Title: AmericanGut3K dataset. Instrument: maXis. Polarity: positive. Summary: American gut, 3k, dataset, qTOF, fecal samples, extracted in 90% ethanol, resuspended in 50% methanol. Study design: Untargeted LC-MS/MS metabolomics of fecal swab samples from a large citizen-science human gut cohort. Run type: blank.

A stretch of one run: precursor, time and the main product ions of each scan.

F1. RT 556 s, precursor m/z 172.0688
peak_mz = [119.0583, 127.0157, 129.1052, 130.0323, 130.0598, 172.0723]
height = [4, 5, 4, 7, 100, 35]

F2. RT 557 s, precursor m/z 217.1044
peak_mz = [128.0495, 148.9848, 149.0783, 161.0999, 175.0820, 190.1089, 190.1292, 199.0553, 215.0877, 217.1039]
height = [11, 5, 7, 5, 15, 6, 5, 7, 15, 100]

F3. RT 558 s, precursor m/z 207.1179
peak_mz = [84.0637, 124.0850, 125.0704, 125.0901, 146.0519, 148.0861, 149.0899, 150.0631, 165.1133, 165.2103, 166.0953, 167.1065, 189.1089, 207.1218]
height = [4, 17, 4, 6, 4, 14, 4, 13, 45, 3, 25, 5, 5, 100]

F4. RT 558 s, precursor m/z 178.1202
peak_mz = [106.0673, 112.0763, 119.0475, 120.0521, 139.0965, 149.0757, 151.0882, 163.0783, 178.1221]
height = [7, 6, 8, 7, 7, 8, 8, 7, 100]

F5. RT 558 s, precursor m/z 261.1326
peak_mz = [90.9700, 200.1969, 234.1351, 245.1521, 261.1307]
height = [3, 4, 3, 4, 100]

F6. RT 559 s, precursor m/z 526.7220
peak_mz = [153.0561, 177.1144, 190.9011, 191.8561, 191.9032, 193.9167, 208.9075, 209.9136, 228.1979, 262.1554, 324.2995, 495.8098, 509.4114, 524.7972]
height = [7, 6, 100, 6, 11, 7, 9, 7, 7, 5, 7, 5, 5, 7]

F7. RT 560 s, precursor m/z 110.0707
peak_mz = [83.0582, 99.0118, 110.0693]
height = [5, 8, 100]

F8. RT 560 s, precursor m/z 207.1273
peak_mz = [83.0592, 124.0855, 148.0858, 150.0651, 165.1116, 166.0961, 179.0537, 188.1137, 189.0595]
height = [12, 22, 60, 8, 100, 30, 6, 6, 5]

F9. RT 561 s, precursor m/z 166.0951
peak_mz = [84.0441, 124.0860, 125.0721, 125.0851, 150.0676, 166.0956]
height = [3, 84, 8, 5, 3, 100]

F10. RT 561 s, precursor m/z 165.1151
peak_mz = [84.0444, 124.0857, 148.0839]
height = [8, 100, 8]

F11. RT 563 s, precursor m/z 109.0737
peak_mz = [108.0598, 108.0799, 109.0744]
height = [7, 16, 100]

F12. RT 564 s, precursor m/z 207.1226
peak_mz = [83.0574, 84.0683, 124.0857, 124.9217, 148.0865, 150.0665, 150.1081, 161.0661, 165.1095, 166.0982, 166.1150, 189.1229, 190.0936, 207.1220]
height = [5, 6, 25, 10, 33, 17, 5, 6, 81, 7, 7, 5, 5, 100]

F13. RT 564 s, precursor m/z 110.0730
peak_mz = [88.0043, 93.0419, 110.0700]
height = [10, 8, 100]

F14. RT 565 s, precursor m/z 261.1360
peak_mz = [87.0454, 137.0598, 149.1052, 161.0389, 162.1013, 165.0709, 179.0607, 188.0662, 201.0788, 232.1069, 233.0498]
height = [81, 75, 78, 75, 88, 69, 84, 100, 81, 91, 66]

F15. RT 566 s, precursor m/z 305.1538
peak_mz = [87.9703, 91.0527, 107.9636, 111.0782, 149.1357, 181.0872, 207.1085, 212.2356, 213.2515, 289.0806, 290.1014, 303.1178, 303.1419, 305.1551]
height = [4, 4, 2, 3, 4, 3, 4, 4, 5, 3, 3, 4, 11, 100]

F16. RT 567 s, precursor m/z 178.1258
peak_mz = [91.0539, 97.0570, 119.0460, 133.0724, 134.0702, 135.0361, 138.0881, 149.0846, 178.1227]
height = [13, 5, 10, 6, 8, 7, 5, 4, 100]

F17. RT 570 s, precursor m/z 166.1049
peak_mz = [84.0438, 124.0866, 125.0867, 148.0841, 149.0850]
height = [6, 100, 8, 4, 3]

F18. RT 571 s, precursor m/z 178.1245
peak_mz = [91.0540, 119.0492, 120.0557, 122.0576, 131.0606, 134.0776, 138.0790, 161.0673, 161.1054, 163.0634, 178.1210]
height = [3, 13, 8, 5, 4, 5, 4, 5, 4, 6, 100]

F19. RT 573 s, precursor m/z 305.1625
peak_mz = [80.9473, 91.0539, 95.0838, 138.9752, 168.0377, 190.0139, 212.2265, 218.0717, 222.9051, 239.1342, 258.0159, 303.1019, 303.1393, 303.1637]
height = [42, 34, 35, 37, 94, 37, 48, 31, 52, 48, 58, 100, 78, 46]

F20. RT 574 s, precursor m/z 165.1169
peak_mz = [80.9474, 84.0426, 124.0863, 125.0762, 148.0882]
height = [3, 6, 100, 6, 7]

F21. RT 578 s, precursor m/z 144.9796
peak_mz = [85.0400, 104.0459, 121.9649, 122.9720, 123.9675, 129.0322, 131.9597, 144.9793]
height = [14, 13, 100, 6, 3, 4, 23, 31]

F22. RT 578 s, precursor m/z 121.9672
peak_mz = [80.0516, 120.0838, 121.9648]
height = [28, 38, 100]

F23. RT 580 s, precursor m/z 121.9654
peak_mz = [82.0613, 113.8623, 120.0996, 121.9660]
height = [33, 48, 33, 100]

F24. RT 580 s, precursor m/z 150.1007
peak_mz = [82.0657, 91.0552, 92.0449, 110.0697, 122.0814, 133.0373, 133.0726, 139.0146, 148.0826, 150.1014]
height = [5, 3, 5, 11, 3, 5, 6, 6, 6, 100]

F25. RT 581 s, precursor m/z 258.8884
peak_mz = [90.9760, 134.0911, 147.0143, 177.0735, 190.0128, 192.0894, 216.0858, 219.1293, 229.1194, 257.2601]
height = [100, 9, 9, 8, 9, 10, 12, 8, 7, 13]

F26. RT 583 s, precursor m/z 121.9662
peak_mz = [83.0588, 95.0641, 121.9652]
height = [27, 16, 100]

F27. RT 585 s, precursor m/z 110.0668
peak_mz = [109.0755, 110.0401, 110.0717]
height = [80, 5, 100]

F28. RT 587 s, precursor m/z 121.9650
peak_mz = [121.9646, 122.0164, 122.0710, 122.0950]
height = [100, 10, 60, 37]

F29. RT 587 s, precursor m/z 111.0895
peak_mz = [82.0537, 94.0647, 111.0912]
height = [7, 8, 100]

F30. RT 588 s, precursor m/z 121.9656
peak_mz = [80.0549, 82.0526, 83.0574, 105.0672, 121.9632]
height = [30, 17, 12, 20, 100]

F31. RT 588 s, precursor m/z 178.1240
peak_mz = [83.0601, 97.0461, 97.0721, 119.0481, 121.0661, 136.0751, 137.1040, 138.1085, 153.0617, 160.0931, 162.1072, 178.1238]
height = [4, 4, 5, 24, 3, 3, 4, 5, 5, 4, 4, 100]

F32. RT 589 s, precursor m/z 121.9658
peak_mz = [91.0547, 121.9635]
height = [19, 100]

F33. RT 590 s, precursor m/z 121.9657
peak_mz = [82.0633, 121.9645]
height = [9, 100]

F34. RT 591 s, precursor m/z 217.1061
peak_mz = [80.9472, 87.9749, 88.9458, 95.0596, 160.0808, 173.0716, 173.9867, 175.0889, 177.0744, 178.0977, 200.1212, 215.1273, 217.1029]
height = [19, 7, 6, 5, 7, 5, 5, 4, 11, 5, 6, 6, 100]

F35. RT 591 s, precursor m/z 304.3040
peak_mz = [80.0707, 80.9478, 91.0535, 104.0095, 147.0134, 151.0105, 168.0389, 170.0289, 173.0624, 184.8941, 186.1023, 212.2402, 213.2387, 218.9756]
height = [36, 29, 76, 24, 23, 61, 85, 28, 21, 27, 27, 100, 23, 24]

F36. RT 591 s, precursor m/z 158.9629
peak_mz = [85.0662, 87.0877, 90.9750, 131.9662]
height = [13, 6, 100, 13]

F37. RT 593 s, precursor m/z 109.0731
peak_mz = [108.0599, 108.0817, 109.0504, 109.0746]
height = [3, 15, 4, 100]

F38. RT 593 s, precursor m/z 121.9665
peak_mz = [83.0607, 121.9670]
height = [6, 100]

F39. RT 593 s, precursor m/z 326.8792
peak_mz = [87.9761, 90.9751, 158.9625, 176.0798, 183.1476, 203.0932, 212.0418, 232.9065, 243.0664, 258.0824, 267.1045, 268.1769, 281.0473, 310.1456]
height = [6, 81, 100, 7, 8, 6, 7, 8, 5, 6, 8, 6, 7, 5]

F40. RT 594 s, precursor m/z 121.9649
peak_mz = [79.0546, 81.0404, 83.0764, 121.9659]
height = [20, 14, 24, 100]

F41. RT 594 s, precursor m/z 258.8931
peak_mz = [87.9763, 90.9762, 105.0093, 144.0791, 147.0132, 147.9827, 160.0829, 168.1096, 190.0210, 213.0074, 217.0977, 220.9524, 257.1304, 257.1733]
height = [35, 100, 11, 13, 15, 12, 16, 11, 31, 16, 14, 14, 13, 11]

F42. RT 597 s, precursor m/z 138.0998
peak_mz = [95.0538, 96.0783, 98.0682, 109.0722, 118.0659, 122.0830, 127.9749, 138.1024]
height = [3, 4, 4, 4, 6, 4, 4, 100]

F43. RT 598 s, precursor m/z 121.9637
peak_mz = [81.0442, 82.0612, 95.0592, 121.9667]
height = [15, 8, 13, 100]

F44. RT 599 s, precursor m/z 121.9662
peak_mz = [103.9491, 121.9649]
height = [6, 100]

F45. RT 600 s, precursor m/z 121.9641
peak_mz = [82.0643, 95.0587, 105.0675, 106.0687, 121.9651]
height = [6, 5, 5, 3, 100]

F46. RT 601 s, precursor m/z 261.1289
peak_mz = [90.9770, 121.9615, 149.0225, 166.1202, 175.0978, 176.1424, 180.9999, 181.1035, 221.1534, 261.1293]
height = [16, 3, 4, 4, 5, 4, 5, 5, 4, 100]

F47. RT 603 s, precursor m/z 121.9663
peak_mz = [121.0367, 121.0755, 121.9655, 122.0692, 122.1010]
height = [7, 8, 100, 9, 7]

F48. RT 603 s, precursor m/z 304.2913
peak_mz = [87.9774, 92.0572, 104.0079, 147.0801, 155.9622, 168.0377, 190.0188, 191.0673, 212.2356, 213.2365, 259.0051, 276.1500, 285.0518, 302.3046]
height = [16, 49, 31, 18, 17, 61, 100, 16, 58, 22, 22, 14, 14, 30]

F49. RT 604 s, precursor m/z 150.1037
peak_mz = [80.9479, 82.9488, 91.0535, 111.0768, 122.0616, 134.0793, 137.0949, 150.1007]
height = [11, 6, 10, 4, 7, 4, 4, 100]

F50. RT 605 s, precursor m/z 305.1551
peak_mz = [80.9498, 91.0527, 101.0740, 148.0111, 168.0362, 170.0266, 190.0189, 192.0281, 212.2342, 213.2543, 264.2342, 274.1640, 303.1373, 305.1555]
height = [6, 11, 4, 6, 13, 14, 11, 4, 5, 4, 5, 4, 7, 100]

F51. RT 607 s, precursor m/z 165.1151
peak_mz = [84.0460, 124.0859, 125.0773, 148.0868, 165.1134]
height = [5, 100, 7, 8, 56]

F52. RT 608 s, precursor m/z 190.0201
peak_mz = [87.9773, 104.0092, 105.0028, 122.0065, 122.0192, 136.0865, 147.0137, 148.0930, 149.0819, 151.1131, 161.0936, 173.0326, 178.8998, 190.0203]
height = [52, 100, 14, 7, 10, 8, 13, 23, 8, 9, 11, 9, 7, 13]

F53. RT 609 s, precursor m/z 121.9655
peak_mz = [103.9553, 121.9648]
height = [6, 100]

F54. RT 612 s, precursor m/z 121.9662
peak_mz = [103.9545, 107.0524, 108.9459, 121.9651]
height = [6, 6, 7, 100]

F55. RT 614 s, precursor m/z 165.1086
peak_mz = [81.0415, 83.0599, 123.0892, 124.0852, 125.0698, 137.0770, 148.0875, 149.0983, 165.1114]
height = [3, 6, 9, 100, 11, 4, 6, 5, 65]

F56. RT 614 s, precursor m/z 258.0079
peak_mz = [75.0542, 87.9763, 90.9767, 97.0807, 104.0062, 146.9852, 147.0110, 159.0772, 190.0152, 191.0101, 197.1463, 215.1373, 240.0686, 256.2982]
height = [10, 27, 100, 9, 29, 6, 14, 8, 25, 8, 7, 6, 5, 11]

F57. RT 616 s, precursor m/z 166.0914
peak_mz = [81.0404, 83.0592, 107.0307, 110.1174, 120.0781, 124.0858, 125.0669, 125.0864, 148.0845]
height = [3, 4, 4, 4, 4, 100, 8, 13, 10]

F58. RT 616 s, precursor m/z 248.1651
peak_mz = [80.9467, 124.0858, 125.0901, 148.0859, 149.1274, 165.1132, 189.1170]
height = [7, 100, 4, 14, 3, 8, 3]

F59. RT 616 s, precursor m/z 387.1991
peak_mz = [80.9471, 87.9755, 133.0835, 147.0180, 150.9314, 176.0384, 203.0303, 210.1286, 212.7624, 218.9192, 283.1557, 385.2527, 385.2947, 387.1976]
height = [22, 8, 9, 7, 6, 7, 8, 7, 6, 9, 6, 21, 22, 100]

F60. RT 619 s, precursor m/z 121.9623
peak_mz = [82.0647, 105.0696, 121.9649]
height = [4, 3, 100]
